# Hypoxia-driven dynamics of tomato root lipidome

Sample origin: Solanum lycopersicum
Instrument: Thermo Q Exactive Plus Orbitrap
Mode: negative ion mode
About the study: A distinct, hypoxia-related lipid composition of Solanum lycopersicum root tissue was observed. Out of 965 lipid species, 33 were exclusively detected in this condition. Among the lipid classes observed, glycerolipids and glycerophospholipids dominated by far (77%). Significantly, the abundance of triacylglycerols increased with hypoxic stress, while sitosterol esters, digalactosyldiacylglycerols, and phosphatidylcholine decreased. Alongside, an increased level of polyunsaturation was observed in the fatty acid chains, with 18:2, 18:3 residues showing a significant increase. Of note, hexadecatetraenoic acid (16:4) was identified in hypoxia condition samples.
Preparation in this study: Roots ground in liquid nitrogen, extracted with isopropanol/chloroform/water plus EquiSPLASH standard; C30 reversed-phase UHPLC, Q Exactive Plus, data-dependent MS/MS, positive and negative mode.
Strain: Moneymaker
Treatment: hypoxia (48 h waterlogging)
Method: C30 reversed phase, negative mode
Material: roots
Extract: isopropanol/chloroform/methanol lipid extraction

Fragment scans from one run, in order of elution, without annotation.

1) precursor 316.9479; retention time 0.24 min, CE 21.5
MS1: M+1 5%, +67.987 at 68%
89.089 35
108.906 33
167.834 100
232.058 35
271.127 34
284.781 65
293.800 39
295.152 37

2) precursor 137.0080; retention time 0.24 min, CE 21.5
93.033 100
99.924 46

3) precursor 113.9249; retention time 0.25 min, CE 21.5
68.994 16
69.998 15
80.104 1
95.970 1
97.930 12
113.925 100

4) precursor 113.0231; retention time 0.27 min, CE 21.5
68.994 100
69.890 2

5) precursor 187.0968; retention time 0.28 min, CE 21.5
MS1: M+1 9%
57.974 1
97.930 2
99.924 3
113.925 5
115.919 2
116.927 3
118.868 1
125.096 47
126.099 3
142.897 1
142.913 1
142.928 1
143.070 2
143.898 2
152.153 1
158.892 4
159.893 3
169.085 2
187.097 100

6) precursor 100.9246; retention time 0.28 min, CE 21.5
70.017 2
70.021 6
100.925 100

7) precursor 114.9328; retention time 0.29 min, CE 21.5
68.994 7
70.050 1
71.049 2
74.012 2
97.930 12
99.924 80
114.933 100

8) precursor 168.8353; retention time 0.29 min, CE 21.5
71.025 17
71.049 7
125.060 7
125.096 83
134.864 8
134.893 40
168.835 100

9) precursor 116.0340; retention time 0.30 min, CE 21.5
70.838 10
99.924 100

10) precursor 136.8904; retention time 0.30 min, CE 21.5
93.033 4
93.044 1
97.995 1
109.073 1
128.080 1
136.891 100

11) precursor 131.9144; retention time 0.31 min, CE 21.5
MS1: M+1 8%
99.924 14
100.926 1
100.932 6
115.919 100

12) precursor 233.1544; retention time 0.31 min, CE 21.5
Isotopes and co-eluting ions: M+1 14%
53.012 1
58.998 1
83.049 3
100.924 1
139.894 1
144.952 1
159.065 1
188.941 1
197.856 2
198.942 1
233.154 100

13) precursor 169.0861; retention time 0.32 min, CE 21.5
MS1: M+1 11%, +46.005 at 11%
71.049 9
97.064 5
123.080 5
125.059 9
125.096 97
132.866 6
134.864 15
134.893 100
147.029 4
156.905 4
169.086 39

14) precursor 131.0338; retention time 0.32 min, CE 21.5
81.076 6
85.064 16
87.044 65
98.937 7
99.924 54
113.925 100
131.034 20

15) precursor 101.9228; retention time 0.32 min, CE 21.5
81.978 1
99.924 100
101.923 35

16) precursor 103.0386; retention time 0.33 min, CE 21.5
57.033 47
62.062 10
99.924 17
100.925 100
103.039 62

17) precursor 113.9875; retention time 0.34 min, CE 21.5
68.994 100
69.998 92
97.930 69
113.988 16

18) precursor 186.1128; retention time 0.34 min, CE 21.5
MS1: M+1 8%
71.090 16
99.924 3
125.096 71
143.106 3
158.892 5
186.113 100

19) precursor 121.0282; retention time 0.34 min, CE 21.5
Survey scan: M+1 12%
94.028 4
100.924 3
121.028 100

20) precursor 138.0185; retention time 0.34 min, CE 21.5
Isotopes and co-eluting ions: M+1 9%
71.055 30
99.924 12
108.020 11
111.008 5
138.019 100

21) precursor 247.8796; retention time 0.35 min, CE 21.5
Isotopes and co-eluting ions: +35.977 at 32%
70.989 20
70.993 19
134.893 13
194.129 6
212.910 100

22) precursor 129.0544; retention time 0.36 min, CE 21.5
74.908 34
84.984 100
85.028 96
99.924 89
101.023 45
129.054 49

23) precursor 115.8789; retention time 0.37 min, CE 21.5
71.024 11
99.924 100
115.878 6

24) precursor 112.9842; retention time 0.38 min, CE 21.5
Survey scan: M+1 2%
68.994 100
70.600 2
112.984 10

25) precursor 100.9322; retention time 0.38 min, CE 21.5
83.930 1
100.932 100

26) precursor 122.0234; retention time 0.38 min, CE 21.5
58.000 8
63.065 9
94.028 46
122.024 100

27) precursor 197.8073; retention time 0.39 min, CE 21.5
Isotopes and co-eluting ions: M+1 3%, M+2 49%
61.987 1
112.984 1
160.841 9
162.838 25
197.807 100

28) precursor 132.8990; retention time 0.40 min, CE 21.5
100.932 6
115.919 100
116.920 3
132.899 7

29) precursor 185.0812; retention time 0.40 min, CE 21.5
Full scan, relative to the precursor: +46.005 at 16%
123.080 9
125.096 12
138.889 11
140.866 16
140.898 26
141.091 100
156.894 40
185.081 71

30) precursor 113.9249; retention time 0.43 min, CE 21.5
57.059 1
68.994 18
69.998 15
97.930 12
113.925 100
